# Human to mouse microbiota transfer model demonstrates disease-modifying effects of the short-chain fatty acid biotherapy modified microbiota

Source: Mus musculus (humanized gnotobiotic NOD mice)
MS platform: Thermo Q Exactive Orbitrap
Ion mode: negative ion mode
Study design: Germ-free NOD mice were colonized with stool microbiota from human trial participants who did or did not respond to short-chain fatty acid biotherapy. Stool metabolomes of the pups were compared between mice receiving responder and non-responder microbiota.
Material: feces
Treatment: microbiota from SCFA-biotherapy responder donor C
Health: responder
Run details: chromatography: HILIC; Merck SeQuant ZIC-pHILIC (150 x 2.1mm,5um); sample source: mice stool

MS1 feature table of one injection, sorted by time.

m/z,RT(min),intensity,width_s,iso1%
445.1135,10.56,3.7e5,10,-
444.1855,10.56,3.6e5,14,-
228.0687,10.56,3.3e5,8,-
366.1400,10.58,2.7e6,14,17
407.1299,10.58,2.0e6,15,-
526.1768,10.58,1.6e6,15,30
286.0546,10.58,1.5e6,22,-
127.0399,10.58,1.2e6,43,-
268.0586,10.58,9.7e5,15,-
201.0514,10.58,8.3e5,18,-
311.1245,10.58,8.1e5,27,-
117.0192,10.58,4.0e5,32,-
548.1581,10.58,3.9e5,10,-
189.0771,10.58,3.4e5,15,-
308.0800,10.58,3.3e5,34,-
213.0881,10.58,3.1e5,13,-
397.1616,10.58,2.9e5,7,-
151.9972,10.58,2.5e5,10,-
202.1074,10.59,2.3e6,7,-
204.0512,10.59,2.2e6,17,-
94.9805,10.59,2.1e6,277,-
184.0612,10.59,1.8e6,30,-
427.1323,10.59,1.4e6,22,-
123.9019,10.59,9.2e5,185,-
181.5718,10.59,8.5e5,13,-
121.0581,10.59,8.2e5,15,-
202.0320,10.59,8.2e5,8,-
153.9980,10.59,6.0e5,12,-
103.0399,10.59,4.8e5,13,-
191.0201,10.59,4.5e5,18,-
329.1339,10.59,4.4e5,6,-
777.2661,10.61,1.3e6,22,-
268.0440,10.61,9.1e5,26,-
346.1615,10.61,5.7e5,24,-
245.1141,10.61,4.0e5,41,-
537.1245,10.62,1.2e6,40,-
370.0598,10.62,1.1e6,14,-
113.0243,10.62,8.3e5,25,-
181.0869,10.62,5.5e5,26,-
383.0692,10.62,5.3e5,10,-
205.0800,10.62,5.1e5,12,-
408.1331,10.62,4.6e5,6,-
218.1114,10.62,4.4e5,16,-
173.0931,10.64,8.5e5,13,-
139.0512,10.64,6.7e5,11,-
141.0557,10.64,3.4e5,18,-
470.1889,10.64,3.3e5,7,-
185.0565,10.65,1.1e6,20,-
301.1045,10.65,3.9e5,31,-
189.0518,10.65,3.8e5,5,-
595.1295,10.67,1.2e6,29,30
167.0018,10.67,7.9e5,11,-
136.0400,10.67,4.5e5,18,-
298.1054,10.67,4.1e5,5,-
365.1333,10.67,4.0e5,15,-
227.0129,10.67,3.9e5,20,-
149.0454,10.68,1.6e6,19,-
297.0614,10.68,1.4e6,24,-
90.9712,10.68,4.4e5,17,-
328.1516,10.68,3.8e5,20,-
215.0825,10.70,2.1e6,16,-
237.0615,10.70,1.9e6,13,-
341.1472,10.70,1.5e6,48,-
238.0718,10.70,1.0e6,21,-
429.1982,10.70,6.9e5,12,-
431.1080,10.70,6.8e5,5,-
262.0933,10.70,6.2e5,20,-
389.1238,10.70,5.8e5,11,-
284.1255,10.70,4.2e5,15,-
463.0875,10.70,3.9e5,11,-
184.0253,10.70,3.6e5,10,-
580.1485,10.70,3.5e5,8,-
171.0297,10.70,2.6e5,6,-
277.0927,10.71,2.5e6,70,-
530.1506,10.71,1.3e6,9,-
187.0723,10.71,1.2e6,26,-
162.0770,10.71,1.0e6,20,-
258.0612,10.71,6.0e5,38,-
303.1199,10.71,4.8e5,30,-
138.0195,10.71,3.7e5,8,-
156.9431,10.71,3.7e5,15,-
293.0881,10.71,3.2e5,9,-
206.0820,10.73,2.4e6,5,-
327.1194,10.73,9.8e5,18,-
339.0722,10.73,8.7e5,18,-
432.0602,10.73,7.3e5,15,-
214.0826,10.73,5.8e5,21,-
94.0297,10.73,5.7e5,7,-
160.0615,10.74,9.5e5,16,-
145.0505,10.74,9.3e5,20,-
142.0507,10.74,8.8e5,34,-
142.5427,10.74,8.0e5,21,-
224.0928,10.74,7.3e5,19,-
369.1420,10.74,4.7e5,8,-
221.0122,10.74,4.5e5,10,-
190.0510,10.74,3.9e5,23,-
274.0928,10.76,2.7e6,31,-
194.0570,10.76,1.2e6,24,-
579.1464,10.76,9.2e5,14,-
332.1219,10.76,8.6e5,16,-
